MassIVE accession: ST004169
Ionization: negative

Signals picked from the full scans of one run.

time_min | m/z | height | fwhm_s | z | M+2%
11.58 | 230.031 | 3.3e5 | 38 | - | -
11.58 | 210.539 | 3.0e5 | 11 | - | -
11.58 | 425.096 | 2.5e5 | 9 | - | -
11.58 | 417.124 | 1.6e5 | 12 | - | -
11.58 | 156.030 | 1.5e5 | 86 | - | -
11.58 | 99.019 | 1.3e5 | 14 | - | -
11.58 | 127.013 | 1.2e5 | 94 | - | -
11.58 | 444.067 | 1.1e5 | 7 | - | -
11.58 | 217.107 | 1.1e5 | 124 | - | -
11.58 | 141.054 | 1.1e5 | 56 | - | -
11.58 | 77.013 | 1.0e5 | 36 | - | -
11.61 | 306.075 | 7.1e5 | 25 | 1 | -
11.61 | 323.144 | 4.8e5 | 12 | - | -
11.61 | 116.981 | 2.9e5 | 43 | - | -
11.61 | 113.034 | 1.7e5 | 46 | - | -
11.61 | 163.013 | 1.6e5 | 38 | - | -
11.61 | 170.995 | 1.5e5 | 22 | - | -
11.61 | 152.993 | 1.4e5 | 42 | - | -
11.61 | 163.025 | 1.4e5 | 29 | - | -
11.61 | 140.070 | 1.3e5 | 17 | - | -
11.61 | 221.030 | 1.2e5 | 32 | - | -
11.61 | 243.074 | 1.2e5 | 20 | - | -
11.61 | 114.029 | 1.1e5 | 30 | - | -
11.61 | 183.101 | 1.1e5 | 81 | - | -
11.61 | 214.061 | 1.1e5 | 30 | - | -
11.61 | 167.008 | 1.0e5 | 42 | - | -
11.61 | 331.182 | 1.0e5 | 16 | - | -
11.61 | 299.042 | 1.0e5 | 55 | - | -
11.61 | 177.039 | 9.6e4 | 30 | - | -
11.61 | 311.167 | 9.4e4 | 49 | - | -
11.61 | 220.010 | 8.1e4 | 208 | - | -
11.64 | 146.094 | 7.4e5 | 16 | - | -
11.64 | 464.096 | 7.2e5 | 16 | 1 | -
11.64 | 195.050 | 5.0e5 | 28 | - | -
11.64 | 222.052 | 3.6e5 | 32 | - | -
11.64 | 136.019 | 2.3e5 | 32 | - | -
11.64 | 178.036 | 2.2e5 | 32 | - | -
11.64 | 194.019 | 2.1e5 | 32 | - | -
11.64 | 208.035 | 1.4e5 | 20 | - | -
11.64 | 168.030 | 1.3e5 | 36 | - | -
11.64 | 152.070 | 1.1e5 | 123 | - | -
11.64 | 72.008 | 1.0e5 | 169 | - | -
11.64 | 211.036 | 1.0e5 | 35 | - | -
11.64 | 155.992 | 1.0e5 | 28 | - | -
11.64 | 242.031 | 8.9e4 | 74 | - | -
11.64 | 192.004 | 8.4e4 | 39 | - | -
11.66 | 109.003 | 1.7e6 | 146 | 1 | -
11.66 | 185.089 | 4.7e5 | 19 | - | -
11.66 | 168.003 | 2.5e5 | 34 | - | -
11.66 | 188.009 | 2.5e5 | 78 | - | -
11.66 | 313.184 | 2.5e5 | 17 | - | -
11.66 | 155.008 | 2.4e5 | 72 | - | -
11.66 | 237.123 | 1.9e5 | 42 | - | -
11.66 | 229.079 | 1.8e5 | 26 | - | -
11.66 | 219.065 | 1.7e5 | 10 | - | -
11.66 | 203.087 | 1.6e5 | 18 | - | -
11.66 | 128.070 | 1.1e5 | 88 | - | -
11.69 | 145.090 | 6.7e5 | 10 | - | -
11.69 | 253.038 | 5.1e5 | 10 | 1 | -
11.69 | 150.000 | 2.5e5 | 167 | - | -
11.69 | 148.014 | 2.4e5 | 101 | - | -
11.69 | 202.036 | 2.4e5 | 25 | - | -
11.69 | 135.030 | 2.2e5 | 22 | - | -
11.69 | 136.008 | 2.0e5 | 18 | - | -
11.69 | 149.987 | 1.6e5 | 38 | - | -
11.69 | 283.048 | 1.4e5 | 14 | - | -
11.69 | 186.112 | 1.3e5 | 36 | - | -
11.69 | 160.060 | 1.3e5 | 63 | - | -
11.69 | 145.144 | 1.2e5 | 12 | - | -
11.69 | 139.005 | 1.2e5 | 22 | - | -
11.69 | 136.009 | 1.2e5 | 40 | - | -
11.69 | 154.061 | 1.2e5 | 88 | - | -
11.69 | 139.013 | 1.1e5 | 72 | - | -
11.69 | 172.096 | 1.1e5 | 109 | - | -
11.69 | 181.027 | 9.6e4 | 149 | - | -
11.69 | 136.021 | 9.3e4 | 12 | - | -
11.69 | 112.998 | 8.8e4 | 83 | - | -
11.69 | 196.035 | 8.1e4 | 16 | - | -
11.69 | 197.030 | 7.9e4 | 18 | - | -
11.69 | 147.001 | 7.7e4 | 14 | - | -
11.72 | 265.056 | 2.7e5 | 30 | - | -
11.72 | 137.011 | 2.5e5 | 233 | - | -
11.72 | 159.030 | 2.3e5 | 44 | - | -
11.72 | 434.085 | 1.9e5 | 12 | - | -
11.72 | 124.993 | 1.5e5 | 28 | - | -
11.72 | 238.047 | 1.5e5 | 94 | - | -
11.72 | 168.049 | 1.4e5 | 255 | - | -
11.72 | 199.133 | 1.3e5 | 159 | - | -
11.72 | 138.029 | 1.3e5 | 56 | - | -
11.72 | 239.031 | 1.3e5 | 143 | - | -
11.72 | 170.081 | 1.2e5 | 37 | - | -
11.72 | 127.050 | 1.1e5 | 126 | - | -
11.72 | 356.184 | 9.7e4 | 9 | - | -
11.72 | 167.019 | 9.5e4 | 15 | - | -
11.72 | 145.122 | 9.1e4 | 15 | - | -
11.72 | 101.006 | 8.8e4 | 17 | - | -
11.74 | 480.090 | 1.5e5 | 11 | - | -
11.74 | 208.014 | 1.3e5 | 32 | - | -
11.74 | 143.008 | 1.1e5 | 60 | - | -
11.74 | 135.001 | 1.0e5 | 68 | - | -
11.74 | 178.024 | 9.8e4 | 68 | - | -
11.74 | 297.242 | 9.5e4 | 98 | - | -
11.74 | 167.070 | 9.1e4 | 234 | - | -
11.77 | 386.031 | 4.8e5 | 11 | - | -
11.77 | 145.104 | 3.6e5 | 20 | - | -
11.77 | 125.003 | 1.3e5 | 34 | - | -
11.77 | 241.143 | 9.5e4 | 72 | - | -
11.77 | 173.117 | 8.5e4 | 122 | - | -
11.77 | 183.065 | 8.4e4 | 12 | - | -
11.77 | 361.094 | 8.3e4 | 64 | - | -
11.77 | 99.007 | 7.8e4 | 18 | - | -
11.77 | 180.065 | 7.8e4 | 34 | - | -
11.77 | 239.128 | 7.7e4 | 62 | - | -
11.81 | 200.020 | 1.7e5 | 77 | - | -
11.81 | 324.037 | 1.0e5 | 114 | - | -
11.81 | 129.031 | 7.8e4 | 12 | - | -
11.81 | 172.141 | 7.7e4 | 12 | - | -
11.84 | 194.945 | 1.4e5 | 82 | - | -
11.84 | 343.032 | 7.9e4 | 17 | - | -
11.84 | 280.235 | 7.8e4 | 53 | - | -
11.91 | 579.024 | 1.0e6 | 12 | 1 | 13
11.91 | 129.018 | 2.2e5 | 12 | - | -
11.95 | 390.114 | 1.4e5 | 12 | - | -
11.95 | 183.030 | 7.6e4 | 98 | - | -
11.98 | 106.040 | 5.9e5 | 12 | - | -
11.98 | 575.596 | 2.9e5 | 12 | 2 | -
11.98 | 525.077 | 1.8e5 | 18 | 2 | -
11.98 | 110.034 | 1.3e5 | 80 | - | -
11.98 | 160.510 | 1.2e5 | 83 | - | -
11.98 | 134.034 | 1.1e5 | 28 | - | -
11.98 | 213.017 | 9.2e4 | 186 | - | -
11.98 | 277.030 | 8.9e4 | 102 | - | -
11.98 | 165.006 | 8.8e4 | 33 | - | -
11.98 | 318.037 | 8.5e4 | 145 | - | -
11.98 | 92.024 | 8.4e4 | 17 | - | -
12.01 | 257.238 | 1.1e5 | 68 | - | -
12.05 | 497.063 | 2.5e5 | 12 | - | -
12.05 | 521.981 | 1.9e5 | 20 | - | -
12.05 | 376.098 | 1.8e5 | 12 | - | -
12.08 | 269.032 | 7.7e4 | 10 | - | -
12.08 | 185.028 | 7.6e4 | 20 | - | -
12.12 | 133.003 | 5.7e5 | 157 | - | -
12.12 | 174.100 | 1.3e5 | 18 | - | -
12.12 | 136.039 | 9.8e4 | 113 | - | -
12.15 | 132.055 | 1.6e5 | 12 | - | -
12.15 | 239.022 | 1.2e5 | 10 | - | -
12.15 | 195.085 | 1.1e5 | 12 | - | -
12.18 | 264.951 | 1.6e5 | 51 | - | -
12.18 | 155.992 | 8.2e4 | 61 | - | -
12.21 | 101.059 | 1.5e6 | 289 | - | -
12.21 | 177.012 | 4.7e5 | 153 | - | -
12.21 | 231.991 | 2.7e5 | 16 | - | -
12.21 | 152.926 | 9.3e4 | 26 | - | -
12.28 | 174.945 | 1.4e5 | 99 | - | -
12.28 | 301.031 | 1.2e5 | 108 | - | -
12.28 | 243.999 | 9.5e4 | 151 | - | -
12.28 | 165.996 | 8.4e4 | 118 | - | -
12.28 | 183.065 | 7.9e4 | 207 | - | -
12.28 | 130.094 | 7.6e4 | 43 | - | -
12.31 | 331.021 | 1.2e5 | 69 | - | -
12.31 | 141.936 | 7.7e4 | 64 | - | -
12.35 | 91.030 | 1.5e5 | 40 | - | -
12.35 | 235.939 | 1.1e5 | 41 | - | -
12.38 | 150.001 | 1.7e5 | 41 | - | -
12.38 | 131.992 | 8.4e4 | 33 | - | -
12.42 | 174.987 | 2.4e5 | 10 | - | -
12.42 | 149.987 | 1.4e5 | 81 | - | -
12.42 | 183.012 | 1.2e5 | 49 | - | -
12.42 | 308.056 | 1.1e5 | 148 | - | -
12.42 | 139.075 | 8.7e4 | 177 | - | -
12.42 | 172.969 | 8.2e4 | 22 | - | -
12.42 | 225.112 | 8.1e4 | 169 | - | -
12.42 | 131.011 | 8.0e4 | 102 | - | -
12.45 | 109.940 | 2.1e5 | 96 | - | -
12.48 | 159.101 | 1.6e5 | 90 | - | -
12.48 | 136.008 | 1.4e5 | 47 | - | -
12.48 | 208.015 | 1.2e5 | 211 | - | -
12.48 | 187.119 | 9.3e4 | 16 | - | -
12.48 | 311.167 | 9.1e4 | 132 | - | -
12.48 | 322.030 | 8.4e4 | 106 | - | -
12.51 | 149.987 | 1.4e5 | 69 | - | -
12.51 | 204.016 | 1.4e5 | 98 | - | -
12.55 | 202.012 | 7.7e4 | 24 | - | -
12.59 | 124.994 | 8.2e4 | 27 | - | -
12.59 | 160.060 | 7.9e4 | 61 | - | -
12.59 | 216.004 | 7.7e4 | 47 | - | -
12.59 | 316.042 | 7.6e4 | 32 | - | -
12.65 | 225.006 | 3.5e5 | 12 | - | -
12.65 | 138.939 | 9.8e4 | 59 | - | -
12.65 | 136.941 | 9.5e4 | 80 | - | -
12.65 | 216.927 | 7.8e4 | 65 | - | -
12.69 | 106.040 | 7.3e5 | 10 | - | -
12.69 | 83.024 | 3.4e5 | 10 | - | -
12.69 | 134.034 | 9.7e4 | 25 | - | -
12.69 | 92.024 | 9.3e4 | 27 | - | -
12.69 | 114.935 | 8.5e4 | 37 | - | -
12.72 | 248.972 | 4.5e5 | 63 | - | -
12.72 | 194.019 | 1.3e5 | 43 | - | -
12.72 | 339.037 | 9.8e4 | 165 | - | -
12.72 | 170.995 | 8.4e4 | 49 | - | -
12.76 | 274.021 | 1.1e5 | 100 | - | -
12.76 | 340.093 | 9.2e4 | 27 | - | -
12.76 | 261.016 | 9.0e4 | 73 | - | -
12.76 | 183.999 | 8.5e4 | 39 | - | -
12.76 | 103.997 | 8.1e4 | 39 | - | -
12.79 | 222.041 | 1.8e5 | 23 | - | -
12.79 | 328.021 | 8.0e4 | 12 | - | -
12.83 | 321.046 | 8.4e4 | 53 | - | -
12.89 | 136.019 | 1.6e5 | 67 | - | -
12.89 | 194.019 | 1.3e5 | 51 | - | -
12.89 | 372.012 | 1.0e5 | 12 | - | -
12.89 | 193.025 | 8.1e4 | 43 | - | -
12.93 | 167.056 | 1.6e5 | 224 | - | -
12.93 | 124.993 | 1.1e5 | 10 | - | -
12.93 | 283.047 | 8.8e4 | 21 | - | -
12.96 | 106.040 | 4.3e5 | 6 | - | -
12.96 | 136.008 | 1.4e5 | 31 | - | -
12.96 | 325.021 | 8.8e4 | 84 | - | -
13.00 | 183.003 | 1.1e5 | 63 | - | -
13.00 | 151.050 | 8.0e4 | 125 | - | -
13.03 | 235.939 | 1.0e5 | 45 | - | -
13.03 | 376.032 | 7.9e4 | 71 | - | -
13.03 | 150.054 | 7.6e4 | 91 | - | -
13.06 | 136.947 | 1.4e5 | 41 | - | -
13.06 | 184.936 | 1.4e5 | 59 | - | -
13.06 | 147.001 | 8.5e4 | 18 | - | -
13.06 | 71.012 | 8.3e4 | 84 | - | -
13.10 | 106.040 | 4.5e5 | 16 | - | -
13.10 | 107.035 | 1.2e5 | 14 | - | -
13.10 | 134.035 | 8.6e4 | 18 | - | -
13.10 | 167.008 | 7.8e4 | 144 | - | -
13.13 | 241.001 | 2.1e5 | 12 | - | -
13.13 | 652.208 | 1.0e5 | 8 | - | -
13.13 | 150.029 | 8.0e4 | 128 | - | -
13.16 | 109.003 | 1.2e6 | 57 | - | -
13.16 | 308.026 | 1.7e5 | 79 | - | -
13.16 | 91.030 | 1.4e5 | 63 | - | -
13.16 | 202.012 | 9.2e4 | 63 | - | -
13.20 | 116.927 | 3.1e5 | 71 | - | -
13.20 | 172.141 | 1.0e5 | 94 | - | -
13.20 | 222.041 | 9.1e4 | 55 | - | -
13.20 | 239.018 | 7.7e4 | 14 | - | -
13.23 | 84.008 | 1.5e6 | 61 | - | -
13.23 | 101.006 | 1.1e5 | 43 | - | -
13.23 | 216.999 | 9.0e4 | 20 | - | -
13.30 | 125.023 | 7.6e4 | 181 | - | -
13.34 | 170.995 | 9.5e4 | 99 | - | -
13.34 | 89.036 | 9.5e4 | 178 | - | -
13.34 | 177.988 | 8.1e4 | 138 | - | -
13.34 | 111.007 | 7.9e4 | 128 | - | -
13.37 | 136.008 | 1.3e5 | 39 | - | -
13.37 | 237.025 | 1.3e5 | 118 | - | -
13.37 | 250.946 | 8.7e4 | 41 | - | -
13.40 | 143.106 | 1.4e6 | 45 | - | -
13.40 | 112.936 | 1.9e5 | 14 | - | -
13.40 | 225.003 | 1.5e5 | 16 | - | -
13.40 | 152.070 | 8.4e4 | 165 | - | -
13.40 | 172.104 | 7.7e4 | 37 | - | -
13.43 | 172.956 | 1.9e5 | 144 | - | -
13.47 | 196.975 | 2.2e5 | 10 | - | -
13.51 | 96.976 | 1.0e5 | 162 | - | -
13.51 | 122.992 | 8.6e4 | 89 | - | -
13.57 | 183.998 | 7.6e4 | 41 | - | -
13.61 | 211.133 | 8.7e4 | 97 | - | -
13.64 | 136.008 | 1.4e5 | 37 | - | -
13.64 | 139.013 | 9.5e4 | 118 | - | -
13.64 | 134.034 | 8.5e4 | 24 | - | -
13.68 | 193.070 | 1.1e5 | 75 | - | -
13.68 | 125.059 | 1.1e5 | 132 | - | -
13.68 | 208.035 | 1.1e5 | 65 | - | -
13.68 | 216.004 | 7.8e4 | 27 | - | -
13.74 | 316.042 | 7.9e4 | 112 | - | -
13.74 | 325.021 | 7.8e4 | 99 | - | -
13.78 | 86.023 | 1.2e6 | 91 | - | -
13.84 | 143.106 | 1.4e6 | 22 | - | -
13.84 | 98.034 | 9.4e4 | 136 | - | -
13.88 | 254.980 | 1.6e5 | 12 | - | -
13.88 | 186.112 | 8.8e4 | 114 | - | -
13.88 | 227.164 | 8.4e4 | 16 | - | -
13.88 | 144.029 | 8.3e4 | 173 | - | -
13.91 | 160.511 | 1.1e5 | 63 | - | -
13.91 | 200.172 | 8.2e4 | 195 | - | -
13.91 | 71.012 | 7.8e4 | 118 | - | -
13.91 | 361.094 | 7.6e4 | 53 | - | -
13.94 | 90.970 | 2.9e5 | 205 | - | -
13.94 | 136.019 | 1.4e5 | 67 | - | -
13.94 | 74.992 | 1.1e5 | 108 | - | -
13.94 | 250.946 | 9.4e4 | 93 | - | -
13.94 | 281.042 | 8.4e4 | 10 | - | -
13.98 | 125.002 | 9.4e4 | 30 | - | -
14.01 | 163.060 | 9.0e4 | 116 | - | -
14.05 | 194.019 | 1.1e5 | 128 | - | -
14.08 | 109.003 | 1.1e6 | 120 | - | -
14.11 | 225.003 | 3.1e5 | 18 | - | -
14.11 | 91.029 | 1.5e5 | 12 | - | -
14.11 | 241.143 | 8.6e4 | 83 | - | -
14.15 | 241.993 | 1.4e5 | 10 | - | -
14.15 | 406.900 | 1.0e5 | 87 | - | -
14.15 | 242.031 | 8.9e4 | 130 | - | -
14.18 | 143.106 | 1.4e6 | 28 | - | -
14.18 | 267.014 | 1.9e5 | 10 | - | -
14.18 | 235.010 | 1.6e5 | 69 | - | -
14.21 | 239.139 | 9.4e4 | 171 | - | -
14.25 | 238.890 | 6.3e5 | 20 | - | -
14.25 | 273.037 | 2.3e5 | 181 | - | -
14.25 | 136.008 | 1.5e5 | 63 | - | -
14.25 | 149.987 | 1.1e5 | 77 | - | -
14.25 | 211.096 | 9.9e4 | 134 | - | -
14.28 | 130.945 | 8.8e4 | 104 | - | -
14.28 | 260.873 | 8.0e4 | 22 | - | -
14.28 | 118.941 | 7.6e4 | 18 | - | -
14.38 | 328.923 | 8.4e4 | 134 | - | -
14.42 | 139.050 | 8.1e4 | 63 | - | -
14.49 | 143.106 | 1.4e6 | 12 | - | -
14.49 | 173.117 | 8.2e4 | 83 | - | -
14.52 | 136.009 | 1.2e5 | 49 | - | -
14.52 | 183.012 | 8.3e4 | 16 | - | -
14.55 | 86.023 | 1.0e6 | 18 | - | -
14.55 | 318.856 | 1.3e5 | 14 | - | -
14.55 | 266.088 | 7.9e4 | 14 | - | -
14.58 | 208.035 | 1.0e5 | 24 | - | -
14.62 | 172.969 | 1.2e5 | 124 | - | -
14.62 | 102.063 | 1.1e5 | 254 | - | -
14.62 | 125.003 | 8.3e4 | 16 | - | -
14.65 | 150.000 | 1.8e5 | 20 | - | -
14.65 | 184.936 | 1.7e5 | 85 | - | -
14.65 | 136.019 | 1.4e5 | 73 | - | -
14.69 | 225.003 | 5.3e5 | 14 | 1 | -
14.69 | 93.000 | 7.8e4 | 124 | - | -
14.72 | 84.008 | 1.5e6 | 73 | - | -
14.72 | 86.023 | 1.1e6 | 8 | - | -
14.72 | 106.040 | 4.3e5 | 20 | - | -
14.72 | 160.510 | 8.2e4 | 39 | - | -
14.72 | 92.024 | 8.2e4 | 28 | - | -
14.75 | 136.008 | 1.2e5 | 14 | - | -
14.75 | 149.987 | 9.3e4 | 65 | - | -
14.79 | 321.046 | 8.0e4 | 34 | - | -
14.82 | 101.059 | 1.5e6 | 192 | - | -
14.82 | 95.024 | 9.3e4 | 187 | - | -
14.82 | 261.016 | 8.0e4 | 12 | - | -
14.86 | 86.023 | 9.8e5 | 43 | - | -
14.92 | 120.971 | 1.3e5 | 153 | - | -
14.96 | 186.932 | 8.1e4 | 79 | - | -
14.99 | 143.106 | 1.5e6 | 39 | - | -
14.99 | 136.008 | 1.4e5 | 24 | - | -
15.06 | 297.242 | 7.9e4 | 33 | - | -
15.16 | 150.000 | 1.7e5 | 29 | - | -
15.16 | 139.974 | 8.6e4 | 185 | - | -
15.16 | 114.029 | 7.6e4 | 124 | - | -
15.23 | 136.008 | 1.2e5 | 21 | - | -
15.26 | 91.030 | 1.3e5 | 85 | - | -
15.30 | 136.019 | 1.5e5 | 53 | - | -
15.30 | 208.035 | 8.6e4 | 19 | - | -
15.33 | 116.958 | 8.9e4 | 35 | - | -
15.40 | 166.956 | 1.3e6 | 6 | - | -
15.43 | 140.976 | 1.5e6 | 6 | - | -
15.47 | 100.989 | 1.2e5 | 21 | - | -
15.47 | 156.011 | 8.0e4 | 37 | - | -
15.47 | 134.984 | 7.6e4 | 10 | - | -
15.50 | 158.943 | 1.6e5 | 25 | - | -
15.50 | 222.041 | 1.4e5 | 25 | - | -
15.50 | 206.045 | 1.4e5 | 29 | - | -
15.50 | 262.906 | 1.2e5 | 25 | - | -
15.50 | 83.012 | 9.9e4 | 266 | - | -
15.50 | 235.169 | 8.8e4 | 63 | - | -
15.54 | 162.954 | 5.6e5 | 18 | - | -
15.54 | 334.921 | 1.6e5 | 14 | - | -
15.54 | 180.065 | 9.1e4 | 31 | - | -
15.54 | 123.018 | 8.1e4 | 17 | - | -
15.57 | 124.000 | 1.4e6 | 21 | - | -
15.57 | 356.902 | 1.1e6 | 17 | - | -
15.57 | 612.793 | 1.1e6 | 12 | - | -
15.57 | 378.884 | 8.1e5 | 17 | - | -
15.57 | 100.000 | 7.2e5 | 19 | - | -
15.57 | 237.931 | 4.1e5 | 17 | - | -
15.57 | 190.954 | 4.0e5 | 17 | - | -
15.57 | 162.966 | 3.9e5 | 17 | - | -
15.57 | 286.924 | 3.6e5 | 12 | - | -
15.57 | 162.951 | 3.3e5 | 17 | - | -
15.57 | 462.866 | 3.2e5 | 15 | - | -
15.57 | 314.899 | 2.7e5 | 12 | - | -
15.57 | 187.954 | 2.6e5 | 14 | - | -
15.57 | 100.988 | 2.5e5 | 21 | - | -
15.57 | 930.684 | 2.4e5 | 17 | - | -
15.57 | 109.940 | 2.4e5 | 110 | - | -
15.57 | 107.035 | 2.3e5 | 18 | - | -
15.57 | 84.989 | 2.0e5 | 21 | - | -
15.57 | 150.000 | 1.8e5 | 21 | - | -
15.57 | 184.937 | 1.8e5 | 16 | - | -
15.57 | 132.055 | 1.6e5 | 12 | - | -
15.57 | 224.915 | 1.5e5 | 23 | - | -
15.57 | 191.949 | 1.5e5 | 14 | - | -
15.57 | 204.969 | 1.4e5 | 17 | - | -
15.57 | 559.811 | 1.3e5 | 18 | - | -
15.57 | 568.829 | 1.3e5 | 10 | - | -
15.57 | 253.926 | 1.2e5 | 10 | - | -
15.57 | 169.967 | 9.6e4 | 15 | - | -
15.57 | 264.907 | 9.4e4 | 29 | - | -
15.57 | 261.015 | 9.3e4 | 14 | - | -
15.57 | 312.010 | 9.0e4 | 27 | - | -
